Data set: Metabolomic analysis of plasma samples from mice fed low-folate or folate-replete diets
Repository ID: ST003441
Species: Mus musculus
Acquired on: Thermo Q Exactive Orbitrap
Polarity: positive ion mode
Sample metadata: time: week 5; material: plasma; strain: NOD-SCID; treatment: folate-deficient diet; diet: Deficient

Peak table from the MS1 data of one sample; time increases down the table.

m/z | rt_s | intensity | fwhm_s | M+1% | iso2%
200.164 | 328 | 6.1e4 | 19 | - | -
268.140 | 329 | 1.1e5 | 14 | - | -
167.101 | 329 | 7.2e4 | 12 | - | -
182.027 | 331 | 1.6e5 | 15 | - | -
102.066 | 332 | 6.4e5 | 6 | - | -
431.305 | 332 | 1.6e5 | 37 | - | -
263.168 | 332 | 1.0e5 | 20 | - | -
239.994 | 332 | 8.2e4 | 21 | - | -
297.153 | 333 | 7.9e4 | 29 | - | -
322.847 | 334 | 4.4e5 | 39 | - | -
132.096 | 334 | 1.3e5 | 13 | - | -
303.967 | 334 | 6.4e4 | 7 | - | -
166.117 | 334 | 6.2e4 | 20 | - | -
262.165 | 335 | 7.7e5 | 24 | - | -
326.844 | 335 | 2.8e5 | 16 | - | -
413.778 | 335 | 1.2e5 | 9 | - | -
217.033 | 335 | 7.2e4 | 14 | - | -
305.966 | 335 | 6.7e4 | 6 | - | -
87.100 | 337 | 7.7e5 | 7 | - | -
324.845 | 337 | 6.3e5 | 16 | - | -
121.072 | 337 | 6.1e5 | 13 | - | -
215.035 | 337 | 1.6e5 | 15 | - | -
169.097 | 337 | 6.6e4 | 22 | - | -
87.510 | 337 | 6.5e4 | 9 | - | -
221.035 | 338 | 2.0e5 | 15 | - | -
146.118 | 338 | 7.4e4 | 14 | - | -
415.776 | 338 | 6.5e4 | 13 | - | -
140.071 | 338 | 6.4e4 | 22 | - | -
152.949 | 338 | 6.0e4 | 6 | - | -
303.228 | 339 | 8.7e4 | 16 | - | -
258.108 | 339 | 8.7e4 | 8 | - | -
514.312 | 340 | 5.7e5 | 20 | 27 | -
235.050 | 340 | 2.4e5 | 15 | - | -
136.076 | 340 | 1.4e5 | 27 | - | -
316.136 | 340 | 7.6e4 | 12 | - | -
192.102 | 340 | 7.1e4 | 19 | - | -
169.134 | 340 | 6.9e4 | 25 | - | -
249.123 | 340 | 6.8e4 | 11 | - | -
192.066 | 341 | 2.7e5 | 20 | - | -
261.121 | 341 | 8.6e4 | 36 | - | -
371.217 | 341 | 8.2e4 | 19 | - | -
231.074 | 341 | 6.8e4 | 14 | - | -
209.092 | 342 | 5.7e5 | 17 | - | -
84.508 | 342 | 1.5e5 | 10 | - | -
152.071 | 342 | 6.9e4 | 14 | - | -
416.028 | 342 | 6.6e4 | 19 | - | -
90.066 | 342 | 6.2e4 | 6 | - | -
676.207 | 344 | 5.4e5 | 23 | 41 | -
370.233 | 344 | 2.7e5 | 21 | - | -
521.329 | 344 | 8.9e4 | 16 | - | -
223.033 | 344 | 7.6e4 | 15 | - | -
176.066 | 345 | 2.9e5 | 20 | - | -
87.510 | 345 | 1.2e5 | 12 | - | -
361.139 | 345 | 1.0e5 | 10 | - | -
897.772 | 345 | 8.0e4 | 16 | - | -
89.618 | 345 | 7.8e4 | 12 | - | -
138.116 | 346 | 3.9e5 | 17 | - | -
85.028 | 346 | 3.7e5 | 6 | - | -
173.129 | 346 | 3.4e5 | 16 | - | -
87.093 | 346 | 1.2e5 | 14 | - | -
251.047 | 346 | 9.1e4 | 32 | - | -
237.048 | 346 | 8.2e4 | 14 | - | -
84.508 | 347 | 2.0e5 | 6 | - | -
370.354 | 347 | 1.7e5 | 41 | - | -
86.094 | 347 | 1.3e5 | 15 | - | -
116.107 | 347 | 1.3e5 | 19 | - | -
86.117 | 347 | 1.1e5 | 21 | - | -
92.082 | 347 | 8.9e4 | 15 | - | -
228.123 | 347 | 8.2e4 | 21 | - | -
804.404 | 347 | 7.6e4 | 10 | - | -
861.087 | 347 | 7.6e4 | 15 | - | -
92.602 | 347 | 6.3e4 | 20 | - | -
874.119 | 348 | 2.3e5 | 19 | - | -
874.784 | 348 | 1.8e5 | 26 | 49 | -
154.123 | 348 | 1.5e5 | 14 | - | -
860.419 | 348 | 1.4e5 | 15 | 93 | -
210.079 | 348 | 1.2e5 | 22 | - | -
193.095 | 348 | 1.1e5 | 30 | - | -
758.637 | 348 | 9.5e4 | 17 | - | -
336.180 | 348 | 9.1e4 | 24 | - | -
92.639 | 348 | 8.7e4 | 19 | - | -
90.065 | 348 | 8.7e4 | 21 | - | -
139.112 | 348 | 7.8e4 | 20 | - | -
146.081 | 348 | 7.7e4 | 12 | - | -
74.068 | 348 | 7.5e4 | 21 | - | -
286.140 | 348 | 7.2e4 | 14 | - | -
197.128 | 348 | 6.3e4 | 12 | - | -
91.971 | 349 | 2.1e5 | 30 | - | -
187.058 | 349 | 1.8e5 | 13 | - | -
836.744 | 349 | 1.7e5 | 13 | - | -
229.118 | 349 | 1.4e5 | 21 | - | -
204.105 | 349 | 1.3e5 | 19 | - | -
164.071 | 349 | 1.2e5 | 17 | - | -
193.159 | 349 | 1.0e5 | 17 | - | -
303.071 | 349 | 9.4e4 | 12 | - | -
84.620 | 349 | 8.9e4 | 19 | - | -
444.270 | 349 | 7.8e4 | 14 | - | -
97.040 | 349 | 7.2e4 | 38 | - | -
318.170 | 349 | 6.9e4 | 14 | - | -
896.767 | 349 | 6.8e4 | 5 | - | -
829.418 | 350 | 4.7e5 | 33 | - | -
257.149 | 350 | 3.0e5 | 27 | - | -
480.243 | 350 | 2.1e5 | 9 | - | -
842.401 | 350 | 2.0e5 | 17 | 130 | -
129.066 | 350 | 1.8e5 | 26 | - | -
221.092 | 350 | 1.6e5 | 20 | - | -
215.139 | 350 | 1.3e5 | 20 | - | -
257.165 | 350 | 8.9e4 | 26 | - | -
393.290 | 350 | 8.8e4 | 34 | - | -
92.676 | 350 | 7.8e4 | 22 | - | -
822.742 | 350 | 7.1e4 | 7 | - | -
92.602 | 350 | 7.0e4 | 5 | - | -
259.103 | 350 | 6.5e4 | 9 | - | -
119.086 | 350 | 6.3e4 | 16 | - | -
226.119 | 352 | 1.0e5 | 14 | - | -
151.097 | 352 | 9.3e4 | 32 | - | -
132.063 | 352 | 9.1e4 | 8 | - | -
137.096 | 352 | 8.9e4 | 16 | - | -
204.048 | 353 | 3.8e5 | 9 | - | -
836.543 | 353 | 1.3e5 | 15 | - | -
165.076 | 353 | 8.8e4 | 7 | - | -
161.096 | 353 | 8.3e4 | 14 | - | -
115.095 | 353 | 7.6e4 | 60 | - | -
167.034 | 353 | 6.0e4 | 26 | - | -
836.410 | 354 | 2.9e5 | 12 | - | -
129.105 | 354 | 2.7e5 | 13 | - | -
841.066 | 354 | 1.9e5 | 25 | - | -
77.079 | 354 | 1.4e5 | 15 | - | -
371.131 | 354 | 1.2e5 | 12 | - | -
212.080 | 354 | 1.2e5 | 12 | - | -
204.155 | 354 | 9.9e4 | 14 | - | -
366.210 | 354 | 9.0e4 | 9 | - | -
297.160 | 354 | 8.2e4 | 23 | - | -
521.328 | 354 | 7.8e4 | 8 | - | -
151.144 | 355 | 1.0e5 | 9 | - | -
186.112 | 355 | 9.3e4 | 13 | - | -
115.087 | 355 | 9.0e4 | 8 | - | -
827.264 | 355 | 8.8e4 | 21 | - | -
227.139 | 355 | 8.3e4 | 31 | - | -
366.175 | 355 | 7.6e4 | 12 | - | -
245.149 | 355 | 7.0e4 | 8 | - | -
117.091 | 356 | 6.9e5 | 374 | 11 | -
144.102 | 356 | 5.3e5 | 30 | - | -
172.170 | 356 | 4.9e5 | 25 | - | -
276.196 | 356 | 4.6e5 | 104 | - | -
621.564 | 356 | 3.0e5 | 11 | - | -
160.133 | 356 | 1.8e5 | 13 | - | -
371.101 | 356 | 1.5e5 | 43 | - | -
840.398 | 356 | 1.3e5 | 30 | - | -
228.098 | 356 | 1.2e5 | 14 | - | -
843.403 | 356 | 1.0e5 | 16 | - | -
114.066 | 356 | 9.2e4 | 10 | - | -
244.118 | 356 | 7.6e4 | 10 | - | -
213.159 | 356 | 7.5e4 | 11 | - | -
836.076 | 357 | 6.4e5 | 32 | - | -
112.050 | 357 | 4.9e5 | 12 | - | -
250.074 | 357 | 1.9e5 | 18 | - | -
271.140 | 357 | 1.7e5 | 19 | - | -
102.091 | 357 | 1.5e5 | 21 | - | -
621.814 | 357 | 1.2e5 | 15 | - | -
199.169 | 357 | 1.2e5 | 57 | - | -
92.082 | 357 | 1.1e5 | 19 | - | -
269.124 | 357 | 1.1e5 | 9 | - | -
145.061 | 357 | 9.6e4 | 18 | - | -
768.587 | 357 | 9.4e4 | 22 | - | -
243.149 | 357 | 8.9e4 | 20 | - | -
115.123 | 357 | 8.6e4 | 30 | - | -
157.097 | 357 | 8.1e4 | 25 | - | -
226.107 | 357 | 8.0e4 | 24 | - | -
823.073 | 357 | 7.8e4 | 11 | - | -
205.121 | 359 | 4.4e5 | 15 | - | -
843.069 | 359 | 2.2e5 | 8 | - | -
92.046 | 359 | 2.1e5 | 39 | - | -
121.028 | 359 | 1.5e5 | 19 | - | -
92.639 | 359 | 1.0e5 | 11 | - | -
106.086 | 359 | 9.4e4 | 13 | - | -
151.112 | 359 | 8.9e4 | 9 | - | -
246.133 | 359 | 7.4e4 | 6 | - | -
410.184 | 359 | 7.4e4 | 8 | - | -
212.075 | 359 | 6.3e4 | 11 | - | -
244.133 | 359 | 6.3e4 | 12 | - | -
204.045 | 360 | 4.4e5 | 14 | - | -
240.142 | 360 | 1.6e5 | 78 | - | -
236.916 | 360 | 1.4e5 | 29 | - | -
127.050 | 360 | 9.1e4 | 23 | - | -
211.169 | 360 | 8.4e4 | 23 | - | -
168.090 | 361 | 6.5e5 | 15 | - | -
100.112 | 361 | 1.7e5 | 23 | - | -
136.063 | 361 | 1.3e5 | 25 | - | -
124.039 | 361 | 1.2e5 | 30 | - | -
172.097 | 361 | 1.1e5 | 30 | - | -
828.548 | 361 | 8.9e4 | 8 | - | -
271.166 | 361 | 6.6e4 | 8 | - | -
212.084 | 362 | 5.8e5 | 23 | - | -
834.759 | 362 | 4.9e5 | 20 | - | -
84.044 | 362 | 4.9e5 | 15 | - | -
167.081 | 362 | 3.0e5 | 21 | - | -
142.086 | 362 | 2.5e5 | 22 | - | -
280.121 | 362 | 1.2e5 | 22 | - | -
184.058 | 362 | 1.2e5 | 11 | - | -
137.027 | 362 | 1.2e5 | 15 | - | -
154.086 | 362 | 9.9e4 | 22 | - | -
812.669 | 362 | 8.9e4 | 19 | - | -
126.055 | 362 | 7.6e4 | 14 | - | -
619.184 | 362 | 7.1e4 | 22 | - | -
196.108 | 362 | 6.5e4 | 14 | - | -
193.155 | 363 | 1.3e5 | 12 | - | -
331.002 | 363 | 9.8e4 | 80 | - | -
87.175 | 363 | 9.1e4 | 22 | - | -
277.199 | 363 | 8.8e4 | 22 | - | -
166.123 | 363 | 7.2e4 | 16 | - | -
145.985 | 365 | 4.3e5 | 107 | - | -
212.081 | 365 | 2.8e5 | 9 | - | -
84.508 | 365 | 2.1e5 | 5 | - | -
212.111 | 365 | 1.7e5 | 7 | - | -
447.346 | 365 | 1.7e5 | 76 | - | -
763.593 | 365 | 1.6e5 | 80 | - | -
394.189 | 365 | 1.5e5 | 42 | - | -
87.510 | 365 | 1.5e5 | 32 | - | -
520.340 | 365 | 1.1e5 | 11 | - | -
89.618 | 365 | 1.0e5 | 13 | - | -
92.044 | 365 | 1.0e5 | 34 | - | -
206.140 | 365 | 9.5e4 | 67 | - | -
74.068 | 365 | 8.4e4 | 9 | - | -
132.107 | 366 | 2.5e5 | 11 | - | -
134.106 | 366 | 2.1e5 | 14 | - | -
137.088 | 366 | 1.8e5 | 6 | - | -
147.984 | 366 | 1.7e5 | 40 | - | -
430.156 | 366 | 1.6e5 | 11 | - | -
208.191 | 366 | 1.4e5 | 23 | - | -
235.050 | 366 | 1.3e5 | 13 | - | -
84.081 | 366 | 1.2e5 | 27 | - | -
127.073 | 366 | 1.2e5 | 14 | - | -
336.147 | 366 | 1.1e5 | 11 | - | -
284.112 | 366 | 9.4e4 | 11 | - | -
774.596 | 366 | 9.2e4 | 25 | - | -
331.222 | 366 | 8.1e4 | 16 | - | -
248.164 | 366 | 7.3e4 | 36 | - | -
212.178 | 367 | 2.4e5 | 27 | - | -
732.552 | 367 | 2.2e5 | 11 | - | -
168.077 | 367 | 2.1e5 | 20 | - | -
91.107 | 367 | 1.7e5 | 18 | - | -
86.951 | 367 | 1.4e5 | 34 | - | -
140.082 | 367 | 1.3e5 | 29 | - | -
92.112 | 367 | 1.1e5 | 7 | - | -
156.102 | 367 | 9.6e4 | 9 | - | -
195.088 | 367 | 9.2e4 | 41 | - | -
133.101 | 367 | 8.0e4 | 19 | - | -
118.081 | 368 | 7.4e5 | 6 | - | -
621.313 | 368 | 3.0e5 | 19 | - | -
139.050 | 368 | 2.9e5 | 21 | - | -
248.170 | 368 | 2.8e5 | 226 | - | -
84.508 | 368 | 2.2e5 | 8 | - | -
384.221 | 368 | 1.6e5 | 92 | - | -
87.510 | 368 | 1.6e5 | 24 | - | -
366.210 | 368 | 1.5e5 | 21 | - | -
420.331 | 368 | 1.2e5 | 41 | - | -
178.072 | 368 | 1.1e5 | 6 | - | -
90.065 | 368 | 1.1e5 | 16 | - | -
118.097 | 368 | 1.0e5 | 13 | - | -
126.091 | 368 | 1.0e5 | 32 | - | -
219.174 | 368 | 9.8e4 | 8 | - | -
118.121 | 369 | 6.3e5 | 14 | - | -
137.040 | 369 | 4.0e5 | 8 | - | -
502.158 | 369 | 3.6e5 | 19 | - | -
212.175 | 369 | 2.7e5 | 26 | - | -
873.783 | 369 | 2.7e5 | 20 | - | -
133.099 | 369 | 2.5e5 | 12 | - | -
137.088 | 369 | 2.5e5 | 6 | - | -
874.453 | 369 | 2.2e5 | 9 | - | -
785.649 | 369 | 1.9e5 | 34 | - | -
840.732 | 369 | 1.8e5 | 26 | - | -
497.343 | 369 | 1.7e5 | 25 | - | -
422.184 | 369 | 1.6e5 | 27 | - | -
773.586 | 369 | 1.5e5 | 47 | - | -
755.288 | 369 | 1.5e5 | 11 | - | -
380.173 | 369 | 1.4e5 | 52 | - | -
270.085 | 369 | 1.2e5 | 17 | - | -
84.620 | 369 | 1.1e5 | 9 | - | -
293.075 | 369 | 1.1e5 | 14 | - | -
115.075 | 369 | 1.0e5 | 25 | - | -
161.096 | 369 | 8.9e4 | 13 | - | -
332.096 | 370 | 5.6e5 | 19 | - | -
137.040 | 370 | 5.1e5 | 18 | - | -
159.028 | 370 | 3.8e5 | 18 | - | -
420.319 | 370 | 3.5e5 | 355 | - | -
814.628 | 370 | 3.0e5 | 59 | - | -
575.124 | 370 | 2.4e5 | 12 | - | -
400.182 | 370 | 1.8e5 | 14 | - | -
118.072 | 370 | 1.8e5 | 15 | - | -
132.143 | 370 | 1.6e5 | 17 | - | -
184.108 | 370 | 1.4e5 | 32 | - | -
87.175 | 370 | 1.1e5 | 15 | - | -
74.087 | 370 | 9.4e4 | 12 | - | -
788.667 | 370 | 7.7e4 | 8 | - | -
235.165 | 372 | 4.6e5 | 9 | - | -
537.169 | 372 | 3.3e5 | 11 | - | -
756.551 | 372 | 3.2e5 | 52 | - | -
132.097 | 372 | 2.7e5 | 12 | - | -
843.070 | 372 | 2.0e5 | 9 | - | -
132.062 | 372 | 1.7e5 | 13 | - | -
227.102 | 372 | 1.3e5 | 25 | - | -
134.109 | 372 | 1.2e5 | 8 | - | -
428.204 | 372 | 1.0e5 | 14 | - | -
92.602 | 372 | 8.0e4 | 21 | - | -
733.254 | 373 | 3.2e5 | 11 | 48 | -
400.244 | 373 | 3.1e5 | 100 | - | -
772.583 | 373 | 3.1e5 | 68 | - | -
754.286 | 373 | 2.9e5 | 18 | - | -
158.118 | 373 | 2.6e5 | 85 | - | -
156.077 | 373 | 2.6e5 | 24 | - | -
829.751 | 373 | 2.1e5 | 6 | - | -
313.052 | 373 | 2.0e5 | 13 | - | -
134.081 | 373 | 1.9e5 | 17 | - | -
372.036 | 373 | 1.8e5 | 8 | - | -
221.034 | 373 | 1.8e5 | 14 | - | -
884.255 | 373 | 1.6e5 | 15 | - | -
219.097 | 373 | 1.5e5 | 14 | - | -
151.112 | 373 | 1.4e5 | 8 | - | -
152.082 | 373 | 1.3e5 | 15 | - | -
214.086 | 373 | 1.2e5 | 15 | - | -
128.954 | 373 | 1.2e5 | 23 | - | -
245.149 | 373 | 1.0e5 | 13 | - | -
178.107 | 373 | 1.0e5 | 9 | - | -
232.129 | 373 | 9.1e4 | 13 | - | -
87.063 | 373 | 8.9e4 | 34 | - | -
110.071 | 374 | 2.0e5 | 22 | - | -
621.062 | 374 | 1.7e5 | 36 | - | -
215.103 | 374 | 1.3e5 | 91 | - | -
787.662 | 374 | 1.1e5 | 11 | - | -
203.184 | 374 | 9.8e4 | 13 | - | -
194.085 | 375 | 6.5e5 | 130 | - | -
309.041 | 375 | 2.9e5 | 18 | - | -
148.060 | 375 | 2.3e5 | 18 | - | -
800.614 | 375 | 2.1e5 | 38 | - | -
139.052 | 375 | 1.3e5 | 20 | - | -
89.618 | 375 | 1.1e5 | 6 | - | -
395.043 | 375 | 9.5e4 | 8 | - | -
180.102 | 375 | 8.9e4 | 47 | - | -
218.139 | 375 | 8.5e4 | 11 | - | -
136.097 | 376 | 2.6e5 | 13 | - | -
118.100 | 376 | 1.7e5 | 17 | - | -
393.290 | 376 | 1.4e5 | 15 | - | -
292.066 | 376 | 1.3e5 | 13 | - | -
128.071 | 376 | 1.2e5 | 76 | - | -
462.146 | 376 | 1.2e5 | 13 | - | -
503.160 | 376 | 1.0e5 | 17 | - | -
175.090 | 376 | 1.0e5 | 66 | - | -
371.315 | 376 | 9.6e4 | 11 | - | -
118.053 | 377 | 5.1e5 | 6 | - | -
815.632 | 377 | 1.5e5 | 28 | - | -
90.066 | 377 | 1.0e5 | 11 | - | -
199.181 | 379 | 2.5e5 | 37 | - | -
80.049 | 379 | 1.4e5 | 27 | - | -
434.038 | 379 | 1.0e5 | 25 | - | -
705.580 | 379 | 9.7e4 | 6 | - | -
520.339 | 379 | 8.3e4 | 7 | - | -
194.022 | 380 | 2.3e5 | 15 | - | -
145.979 | 380 | 1.1e5 | 24 | - | -
291.155 | 381 | 3.2e5 | 16 | - | -
150.052 | 381 | 3.0e5 | 8 | - | -
142.065 | 381 | 2.4e5 | 6 | - | -
133.037 | 381 | 1.8e5 | 13 | - | -
212.127 | 381 | 1.6e5 | 27 | - | -
150.066 | 381 | 1.4e5 | 11 | - | -
259.020 | 381 | 1.4e5 | 13 | - | -
895.778 | 381 | 1.4e5 | 14 | - | -
91.971 | 381 | 1.2e5 | 18 | - | -
128.082 | 381 | 1.1e5 | 12 | - | -
131.053 | 381 | 1.0e5 | 9 | - | -
89.618 | 381 | 9.9e4 | 5 | - | -
836.544 | 381 | 8.6e4 | 25 | - | -
168.069 | 382 | 5.7e5 | 79 | - | -
185.165 | 382 | 3.4e5 | 25 | - | -
165.095 | 382 | 2.6e5 | 14 | - | -
87.026 | 382 | 2.6e5 | 13 | - | -
525.375 | 382 | 1.9e5 | 29 | - | -
134.031 | 382 | 1.6e5 | 16 | - | -
166.053 | 382 | 1.4e5 | 21 | - | -
143.082 | 382 | 1.3e5 | 60 | - | -
123.092 | 382 | 1.2e5 | 54 | - | -
619.162 | 382 | 1.1e5 | 11 | - | -
87.063 | 382 | 7.6e4 | 15 | - | -
158.068 | 383 | 7.4e5 | 15 | - | -
107.065 | 383 | 2.8e5 | 14 | - | -
168.138 | 383 | 2.8e5 | 269 | - | -
188.139 | 383 | 2.7e5 | 9 | - | -
84.396 | 383 | 2.6e5 | 12 | - | -
206.095 | 383 | 2.6e5 | 13 | - | -
166.107 | 383 | 2.0e5 | 17 | - | -
818.269 | 383 | 1.7e5 | 14 | - | -
265.154 | 383 | 1.6e5 | 20 | - | -
205.174 | 383 | 1.6e5 | 13 | - | -
151.055 | 383 | 1.5e5 | 18 | - | -
74.023 | 383 | 1.5e5 | 13 | - | -
532.269 | 383 | 1.3e5 | 12 | - | -
733.556 | 383 | 1.3e5 | 42 | - | -
144.044 | 383 | 1.2e5 | 11 | - | -
219.174 | 383 | 1.2e5 | 13 | - | -
151.058 | 385 | 4.1e5 | 15 | - | -
